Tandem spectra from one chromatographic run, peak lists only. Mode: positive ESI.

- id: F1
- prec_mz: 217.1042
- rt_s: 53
peak	Product m/z	norm. int.
1	121.1093	4
2	183.0577	12
3	183.9552	3
4	199.0985	11
5	199.1669	12
6	217.1052	100

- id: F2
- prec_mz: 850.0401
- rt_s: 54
peak	Product m/z	norm. int.
1	215.9636	10
2	227.9329	12
3	227.9659	13
4	236.9573	13
5	245.9248	10
6	255.9907	10
7	267.0163	10
8	299.9277	12
9	326.9880	11
10	348.9597	12
11	350.9749	14
12	440.9361	14
13	451.9387	11
14	675.9866	26
15	676.9617	11
16	695.9019	10
17	807.8206	10
18	807.8901	12
19	808.0069	100
20	808.9919	32
21	813.5206	10
22	850.0284	44

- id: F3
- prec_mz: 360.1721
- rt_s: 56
peak	Product m/z	norm. int.
1	105.0121	14
2	105.0335	30
3	157.0856	11
4	163.0769	100
5	164.0787	21
6	258.7986	4
7	280.9273	14
8	299.0666	9
9	301.0889	10

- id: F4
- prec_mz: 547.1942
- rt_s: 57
peak	Product m/z	norm. int.
1	233.0889	7
2	262.0803	11
3	265.0139	10
4	293.1935	14
5	311.2534	5
6	337.0419	18
7	337.1000	100
8	338.1102	33
9	338.1841	5
10	339.1049	7
11	343.6780	5
12	371.0803	9
13	407.1016	10
14	519.2627	9

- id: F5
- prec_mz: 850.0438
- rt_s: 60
peak	Product m/z	norm. int.
1	292.9213	16
2	299.9344	12
3	337.9255	15
4	355.2119	10
5	369.1512	17
6	379.8061	11
7	451.9637	14
8	471.9606	13
9	543.9755	60
10	591.1627	18
11	631.0805	13
12	635.9714	11
13	640.1752	21
14	675.9593	21
15	693.9995	21
16	807.8536	18
17	808.0137	100
18	808.9487	11
19	808.9897	21
20	809.0164	30
21	809.9317	14
22	850.0473	49

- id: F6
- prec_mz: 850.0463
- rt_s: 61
peak	Product m/z	norm. int.
1	207.9620	11
2	225.9555	11
3	245.9371	21
4	275.9070	10
5	285.0717	12
6	299.9204	23
7	304.9289	11
8	431.9560	11
9	432.9812	9
10	441.9769	12
11	548.3376	10
12	573.9579	10
13	609.2904	10
14	635.9670	10
15	693.9230	10
16	807.8540	22
17	808.0070	100
18	809.0031	44
19	809.0672	10
20	809.9044	12
21	833.0608	10
22	850.0577	62

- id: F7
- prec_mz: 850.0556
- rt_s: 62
peak	Product m/z	norm. int.
1	115.0404	9
2	236.9534	11
3	245.9379	14
4	287.9491	11
5	287.9883	9
6	292.9242	10
7	355.9199	13
8	361.9482	11
9	472.9115	8
10	533.2614	10
11	546.9590	16
12	563.9623	14
13	635.9825	8
14	639.0633	8
15	675.9357	8
16	676.0266	16
17	807.7100	17
18	807.8373	8
19	807.9924	100
20	808.9017	9
21	808.9752	12
22	809.0112	19

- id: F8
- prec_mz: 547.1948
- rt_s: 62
peak	Product m/z	norm. int.
1	209.0292	8
2	233.0626	9
3	233.0869	12
4	234.0733	14
5	314.2257	6
6	337.0013	9
7	337.0565	7
8	337.1084	100
9	339.2310	6
10	452.1609	9

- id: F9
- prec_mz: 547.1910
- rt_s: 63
peak	Product m/z	norm. int.
1	187.0682	18
2	194.9748	10
3	233.0787	35
4	238.9807	14
5	261.1080	9
6	288.3514	5
7	315.1121	10
8	316.1306	14
9	337.1102	100
10	338.1053	31
11	339.1057	15
12	361.1653	10
13	365.1392	10
14	366.1075	14
15	404.9648	9
16	434.0957	15
17	471.0545	8

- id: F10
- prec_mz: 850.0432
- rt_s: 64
peak	Product m/z	norm. int.
1	245.9361	58
2	246.9207	21
3	258.9576	23
4	267.0042	21
5	297.9326	22
6	299.9224	23
7	319.0710	16
8	319.9384	25
9	321.9375	21
10	328.9624	17
11	347.9936	18
12	359.9098	18
13	429.9259	26
14	431.9607	21
15	563.9454	21
16	563.9817	17
17	660.8793	34
18	807.8806	31
19	807.9366	91
20	807.9893	100
21	808.4010	18
22	808.9692	27

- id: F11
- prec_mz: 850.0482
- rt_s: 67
peak	Product m/z	norm. int.
1	227.9254	12
2	229.9239	11
3	237.9373	16
4	248.9174	16
5	267.0147	23
6	297.9440	11
7	359.8620	16
8	431.9564	17
9	472.8376	12
10	523.9501	25
11	544.9113	13
12	615.1057	16
13	619.0676	11
14	679.9809	11
15	693.9594	11
16	699.9789	14
17	807.9202	22
18	807.9947	100
19	809.0034	36
20	810.0190	11
21	817.1045	12
22	850.0551	35

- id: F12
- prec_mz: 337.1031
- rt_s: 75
peak	Product m/z	norm. int.
1	166.8894	2
2	285.0658	4
3	337.1003	100

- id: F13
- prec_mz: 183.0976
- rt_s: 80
peak	Product m/z	norm. int.
1	177.9855	100

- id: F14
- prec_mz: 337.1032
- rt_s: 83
peak	Product m/z	norm. int.
1	183.0931	17
2	337.1073	100

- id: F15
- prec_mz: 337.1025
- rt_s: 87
peak	Product m/z	norm. int.
1	168.7049	100

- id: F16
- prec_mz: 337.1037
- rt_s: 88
peak	Product m/z	norm. int.
1	87.0491	100

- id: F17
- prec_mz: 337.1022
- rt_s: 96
peak	Product m/z	norm. int.
1	266.2641	4
2	337.1068	100

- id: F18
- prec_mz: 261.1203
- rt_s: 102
peak	Product m/z	norm. int.
1	145.1511	61
2	162.5867	100

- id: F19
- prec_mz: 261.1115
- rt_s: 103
peak	Product m/z	norm. int.
1	82.8942	100

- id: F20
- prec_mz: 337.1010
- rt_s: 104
peak	Product m/z	norm. int.
1	182.0883	10
2	306.0048	7
3	334.2410	4
4	337.0971	100

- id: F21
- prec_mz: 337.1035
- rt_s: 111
peak	Product m/z	norm. int.
1	337.0491	24
2	337.1012	100

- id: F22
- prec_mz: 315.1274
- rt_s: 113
peak	Product m/z	norm. int.
1	82.0761	13
2	105.0318	13
3	149.0312	7
4	149.0624	100
5	150.0557	11
6	175.0929	13
7	281.1683	15
8	287.1180	7
9	297.1937	11
10	299.0738	8

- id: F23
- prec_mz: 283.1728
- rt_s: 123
peak	Product m/z	norm. int.
1	89.0498	13
2	89.0617	11
3	111.1181	12
4	133.0868	35
5	134.0925	15
6	149.1292	14
7	155.0374	7
8	201.1807	10
9	247.2303	18
10	277.2279	5
11	283.1702	100

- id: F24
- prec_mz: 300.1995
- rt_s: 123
peak	Product m/z	norm. int.
1	107.0741	14
2	133.0841	10
3	134.0939	10
4	239.1118	6
5	276.9268	8
6	283.1231	10
7	283.1799	100
8	284.1622	10
9	300.1982	7

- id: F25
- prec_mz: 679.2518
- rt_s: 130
peak	Product m/z	norm. int.
1	219.0246	7
2	235.0776	7
3	292.0349	9
4	312.1120	8
5	337.1101	57
6	338.0871	10
7	338.1087	7
8	365.0996	28
9	365.1341	100
10	366.1484	50
11	403.0755	8
12	445.2003	8
13	531.1768	6
14	677.1987	10

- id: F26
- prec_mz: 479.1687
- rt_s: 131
peak	Product m/z	norm. int.
1	97.0346	19
2	109.0223	21
3	133.0527	21
4	134.0524	14
5	167.0716	18
6	178.0666	18
7	180.0785	15
8	182.0572	16
9	185.0831	69
10	209.0803	100
11	210.0827	16
12	221.0513	15
13	227.0659	29
14	227.0984	60
15	229.0666	14
16	263.0807	16
17	280.9987	15
18	281.0992	53
19	299.1205	15
20	301.0689	19
21	317.1287	17
22	347.1337	15

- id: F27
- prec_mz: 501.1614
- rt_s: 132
peak	Product m/z	norm. int.
1	176.0914	14
2	187.0683	19
3	213.1134	17
4	241.1433	11
5	262.1187	17
6	289.1207	20
7	396.2579	5
8	437.4712	6
9	440.2839	9
10	499.0090	6
11	501.1684	100

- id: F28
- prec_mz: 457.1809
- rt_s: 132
peak	Product m/z	norm. int.
1	195.0534	23
2	209.0121	21
3	220.1473	22
4	238.1145	18
5	249.0661	21
6	251.1174	10
7	264.1754	11
8	337.9529	7
9	352.0166	31
10	352.2398	26
11	375.1833	5
12	393.2194	37
13	394.2040	15
14	455.1644	19
15	457.1796	100

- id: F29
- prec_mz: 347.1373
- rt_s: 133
peak	Product m/z	norm. int.
1	154.0609	8
2	170.0401	5
3	183.0230	5
4	185.0434	12
5	185.0832	100
6	186.0827	13
7	211.0679	6
8	221.0712	8
9	228.9717	6
10	245.0413	5

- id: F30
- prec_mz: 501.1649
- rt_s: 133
peak	Product m/z	norm. int.
1	202.1324	48
2	207.0643	72
3	220.1444	44
4	247.0381	14
5	261.1097	25
6	264.1623	39
7	265.1030	49
8	269.1471	35
9	283.0038	53
10	301.3769	16
11	303.0803	19
12	308.1339	45
13	317.0752	61
14	325.2154	58
15	327.0703	38
16	329.2037	45
17	342.9525	40
18	352.2520	61
19	437.2191	100

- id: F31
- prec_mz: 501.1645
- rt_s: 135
peak	Product m/z	norm. int.
1	160.0393	22
2	171.0763	100
3	173.1265	34
4	191.1368	59
5	199.1405	81
6	227.0995	78
7	260.8876	72
8	280.8911	28
9	283.1353	74
10	287.0536	60
11	297.0489	41
12	437.2109	63
13	437.2426	75
14	438.2038	57
15	470.9618	32
16	472.1147	53

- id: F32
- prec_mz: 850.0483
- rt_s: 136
peak	Product m/z	norm. int.
1	206.0598	15
2	209.0858	12
3	227.0905	25
4	245.9251	21
5	248.0615	14
6	248.9042	20
7	347.1552	16
8	431.9330	20
9	451.9693	16
10	471.9356	14
11	497.9000	12
12	513.9589	18
13	543.9453	25
14	546.9382	13
15	561.9250	16
16	588.9578	16
17	675.9867	22
18	807.8774	12
19	807.9440	48
20	808.0062	100
21	809.0082	34
22	850.0446	43

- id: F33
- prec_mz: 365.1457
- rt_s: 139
peak	Product m/z	norm. int.
1	100.9080	25
2	237.0014	25
3	294.0776	73
4	305.1436	23
5	328.1031	82
6	363.1496	100
7	363.2422	41

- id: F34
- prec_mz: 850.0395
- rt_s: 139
peak	Product m/z	norm. int.
1	216.9334	14
2	236.9571	11
3	339.9161	11
4	345.1530	10
5	348.9456	10
6	359.9422	10
7	392.1533	11
8	409.9836	10
9	453.7590	11
10	463.0983	9
11	541.9579	9
12	563.9644	17
13	675.9846	15
14	695.9801	10
15	698.1252	11
16	807.9152	19
17	808.0089	100
18	808.9021	12
19	808.9587	13
20	809.0134	14
21	810.0320	12
22	850.0292	30

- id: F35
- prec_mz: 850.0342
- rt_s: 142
peak	Product m/z	norm. int.
1	175.9733	17
2	227.9272	21
3	264.9825	13
4	285.1751	16
5	289.1015	12
6	299.9204	11
7	339.8657	13
8	359.9421	13
9	367.1291	12
10	385.1038	11
11	447.2227	11
12	469.9632	13
13	543.9703	17
14	564.9613	11
15	565.1550	12
16	653.1276	13
17	675.9729	29
18	695.9724	19
19	807.8412	27
20	807.9833	100
21	808.0264	57
22	808.9760	16

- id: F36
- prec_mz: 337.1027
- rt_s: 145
peak	Product m/z	norm. int.
1	187.0963	11
2	277.0866	9
3	283.9749	4
4	317.1277	7
5	337.0989	100

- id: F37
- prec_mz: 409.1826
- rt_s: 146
peak	Product m/z	norm. int.
1	105.9861	12
2	109.0666	15
3	145.1252	18
4	151.0361	7
5	207.1160	11
6	207.7743	10
7	217.0734	7
8	219.0734	13
9	235.0999	14
10	251.0854	22
11	268.0356	6
12	268.0915	17
13	349.1800	7
14	407.0952	17
15	407.1614	30
16	407.1949	100

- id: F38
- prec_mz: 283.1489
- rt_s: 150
peak	Product m/z	norm. int.
1	109.1005	17
2	113.1332	14
3	123.0424	15
4	123.1140	11
5	153.1077	13
6	163.1484	10
7	181.1586	15
8	194.9707	15
9	206.1240	16
10	229.1326	12
11	240.0031	9
12	247.0739	7
13	247.1329	13
14	247.2386	10
15	251.1866	8
16	265.0828	12
17	265.1234	16
18	265.1445	11
19	266.1272	5
20	267.0740	14
21	281.1295	16
22	283.1497	100

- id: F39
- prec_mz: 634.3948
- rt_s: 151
peak	Product m/z	norm. int.
1	114.0680	11
2	125.0566	11
3	219.0006	13
4	246.1726	9
5	282.8263	10
6	295.1083	9
7	323.1414	13
8	333.0453	10
9	334.2039	9
10	339.2227	8
11	352.1926	8
12	378.2380	8
13	393.1447	8
14	395.2479	8
15	396.2114	17
16	397.2176	8
17	397.2768	10
18	401.2308	7
19	440.2535	12
20	440.2860	14
21	484.2732	9
22	634.3954	100

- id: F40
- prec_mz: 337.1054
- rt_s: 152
peak	Product m/z	norm. int.
1	130.0612	42
2	137.0835	100
3	169.0888	49
4	193.0524	42
5	230.0481	80
6	239.0792	22
7	263.0987	59
8	264.1833	86
9	267.0977	30
10	299.1649	60
11	303.2217	88
12	321.1330	54

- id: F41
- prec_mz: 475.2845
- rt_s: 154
peak	Product m/z	norm. int.
1	133.0774	10
2	165.0582	4
3	185.0824	5
4	195.1310	4
5	221.1241	5
6	415.2488	100
7	416.2553	19

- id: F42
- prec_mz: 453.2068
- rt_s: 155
peak	Product m/z	norm. int.
1	111.0473	4
2	137.0253	6
3	159.0340	4
4	199.1351	6
5	225.0936	6
6	226.0841	6
7	233.0441	6
8	233.0750	6
9	243.0800	7
10	251.1211	5
11	267.1051	5
12	297.1154	4
13	316.6748	4
14	329.1982	5
15	347.1490	7
16	378.9362	6
17	393.2043	7
18	394.2207	10
19	451.0845	4
20	451.2120	100
21	451.4539	5
22	453.2075	27

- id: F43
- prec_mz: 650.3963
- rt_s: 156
peak	Product m/z	norm. int.
1	79.0588	7
2	107.0521	5
3	149.0578	7
4	205.0544	6
5	249.0951	6
6	255.0351	5
7	271.0613	5
8	295.0409	6
9	306.1904	7
10	307.1605	5
11	309.0578	5
12	336.9728	5
13	337.0153	6
14	337.1014	100
15	338.1096	37
16	365.1298	7
17	426.2439	7
18	514.1496	5
19	514.2965	6
20	569.3244	5
21	613.2119	6
22	650.3992	61

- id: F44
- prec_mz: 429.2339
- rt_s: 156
peak	Product m/z	norm. int.
1	89.0560	5
2	104.0358	4
3	133.0884	28
4	147.0170	4
5	175.0972	4
6	177.1158	22
7	181.0492	5
8	184.0672	10
9	191.0683	4
10	235.1139	4
11	239.1523	5
12	259.0933	5
13	265.1618	7
14	309.1870	5
15	327.2025	5
16	371.2197	5
17	415.1345	7
18	415.2563	100
19	427.1618	5

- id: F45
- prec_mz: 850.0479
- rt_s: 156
peak	Product m/z	norm. int.
1	172.0929	11
2	173.0252	12
3	194.1157	10
4	196.1278	11
5	247.1219	11
6	255.1165	12
7	258.9594	11
8	266.0585	10
9	304.9417	11
10	306.1026	10
11	331.1701	12
12	359.9368	12
13	366.9841	16
14	489.1881	13
15	541.4783	10
16	563.9334	16
17	563.9732	12
18	675.9492	15
19	676.0042	11
20	807.9452	32
21	807.9954	100
22	808.9950	19

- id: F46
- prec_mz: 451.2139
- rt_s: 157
peak	Product m/z	norm. int.
1	110.0610	9
2	141.0930	18
3	177.0774	17
4	191.0907	18
5	192.9913	15
6	211.0762	17
7	229.0241	15
8	234.0741	14
9	242.1168	15
10	257.1056	10
11	272.1196	12
12	317.1430	12
13	327.2062	12
14	337.0872	9
15	348.1009	13
16	393.1623	16
17	393.1985	16
18	393.2277	21
19	421.2043	23
20	448.5387	8
21	449.1557	10
22	451.2192	100

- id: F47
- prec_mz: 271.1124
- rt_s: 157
peak	Product m/z	norm. int.
1	181.0819	12
2	187.0148	8
3	187.1057	9
4	201.1168	9
5	237.1049	8
6	241.1083	9
7	244.0605	5
8	255.1297	8
9	271.1120	100

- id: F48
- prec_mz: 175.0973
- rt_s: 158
peak	Product m/z	norm. int.
1	83.0770	14
2	111.0869	10
3	139.0753	13
4	157.0641	10
5	157.0824	6
6	158.0528	11
7	175.0993	100

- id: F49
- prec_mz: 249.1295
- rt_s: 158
peak	Product m/z	norm. int.
1	157.0765	17
2	175.0214	18
3	175.0775	17
4	175.0940	18
5	176.1000	15
6	177.0994	16
7	187.0926	13
8	213.1161	26
9	215.1084	15
10	226.8127	4
11	231.1220	100
12	232.0885	9

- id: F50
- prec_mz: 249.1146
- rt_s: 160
peak	Product m/z	norm. int.
1	127.0735	12
2	171.1020	31
3	189.0366	10
4	190.1011	9
5	226.2120	13
6	235.1284	9
7	249.1148	100

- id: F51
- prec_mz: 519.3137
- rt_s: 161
peak	Product m/z	norm. int.
1	89.0550	6
2	133.0646	5
3	133.0877	32
4	149.0435	5
5	177.1076	10
6	219.0779	4
7	221.1242	9
8	251.0197	4
9	265.1802	6
10	283.1800	5
11	307.1145	6
12	321.8616	6
13	327.1934	5
14	349.1537	4
15	371.2357	8
16	374.1146	5
17	459.2791	100
18	460.2784	15
19	461.2886	11
20	471.2698	5

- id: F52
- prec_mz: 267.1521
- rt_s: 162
peak	Product m/z	norm. int.
1	99.0487	4
2	128.1104	6
3	143.1028	6
4	159.0890	6
5	160.0785	7
6	184.0704	7
7	187.0722	5
8	203.0569	5
9	203.1496	4
10	204.0502	6
11	206.0914	5
12	207.0612	5
13	221.1116	5
14	231.0612	4
15	231.1002	10
16	234.0831	4
17	249.1088	100
18	249.1533	6
19	250.1113	10
20	251.0857	10
21	251.1074	10
22	267.1538	41

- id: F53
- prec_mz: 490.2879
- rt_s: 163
peak	Product m/z	norm. int.
1	103.0405	49
2	121.0861	23
3	133.0898	14
4	163.0545	18
5	181.0316	22
6	191.0854	14
7	235.0927	15
8	239.1129	19
9	249.1089	20
10	281.1411	29
11	309.1739	21
12	329.1081	17
13	331.1519	18
14	341.1557	15
15	417.0770	16
16	427.1274	20
17	472.2271	18
18	473.1487	16
19	473.2514	67
20	474.2788	18
21	475.2505	15
22	490.2859	100

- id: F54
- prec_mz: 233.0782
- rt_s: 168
peak	Product m/z	norm. int.
1	133.0483	37
2	173.0497	86
3	173.0996	100
4	199.1181	65

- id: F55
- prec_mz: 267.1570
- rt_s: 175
peak	Product m/z	norm. int.
1	99.0454	5
2	99.0806	3
3	100.0462	3
4	159.0883	3
5	161.1061	4
6	171.1137	4
7	172.9435	3
8	173.0766	4
9	173.0896	3
10	179.1008	2
11	185.1209	3
12	185.8745	2
13	190.8112	3
14	191.1069	3
15	249.1048	15
16	249.1587	6
17	250.0997	3
18	250.1341	3
19	261.0998	3
20	265.1264	3
21	265.2526	3
22	267.1533	100

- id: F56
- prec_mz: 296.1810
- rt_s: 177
peak	Product m/z	norm. int.
1	80.0519	10
2	89.0576	58
3	107.0709	10
4	132.0461	8
5	133.0383	10
6	133.0602	11
7	133.0878	73
8	134.0896	15
9	151.1048	14
10	164.0901	14
11	169.1086	9
12	177.1143	100
13	195.1270	8
14	199.1174	13
15	209.1219	9
16	211.0675	8
17	237.0674	10
18	238.0950	9
19	257.2572	9
20	265.1555	11
21	279.1394	14
22	283.1898	9

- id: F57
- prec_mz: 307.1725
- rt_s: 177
peak	Product m/z	norm. int.
1	89.0578	69
2	108.0639	55
3	133.0883	60
4	151.1146	52
5	173.0872	40
6	175.1010	62
7	177.1123	76
8	180.0649	76
9	197.1228	57
10	222.1370	43
11	229.1186	31
12	230.1620	47
13	233.1533	34
14	261.0562	56
15	271.1371	97
16	271.1614	44
17	283.1728	100
18	284.0922	46
19	289.1598	56
20	305.1638	56

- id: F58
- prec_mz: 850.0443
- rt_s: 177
peak	Product m/z	norm. int.
1	124.0508	11
2	153.0937	14
3	173.1352	10
4	228.9150	10
5	232.8775	11
6	245.1441	10
7	247.1289	11
8	247.9224	14
9	252.1358	13
10	325.1716	18
11	335.1305	11
12	397.0885	12
13	541.3625	11
14	543.9637	10
15	560.3208	10
16	676.8139	10
17	807.8762	13
18	807.9995	100
19	808.9045	10
20	808.9473	15
21	809.0258	13
22	850.0541	30

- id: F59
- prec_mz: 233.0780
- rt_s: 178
peak	Product m/z	norm. int.
1	115.0937	17
2	175.1016	4
3	233.0817	100

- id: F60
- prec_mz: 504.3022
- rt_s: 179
peak	Product m/z	norm. int.
1	97.0662	35
2	133.0896	34
3	145.0858	32
4	177.1021	18
5	211.1435	32
6	211.1714	63
7	219.0932	27
8	245.1139	19
9	247.0888	20
10	261.0923	21
11	262.1754	30
12	263.0936	19
13	267.1567	100
14	268.1707	82
15	302.1690	23
16	319.1113	55
17	336.9981	22
18	371.0959	19
19	383.2425	20
20	439.2896	19
21	484.3386	24
22	487.2571	38

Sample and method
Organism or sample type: Homo sapiens
MS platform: maXis
Material: skin swab
Treatment: decomposition of donor body outdoors
Extract: 80% methanol
Method: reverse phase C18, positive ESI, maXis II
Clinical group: deceased
Dataset: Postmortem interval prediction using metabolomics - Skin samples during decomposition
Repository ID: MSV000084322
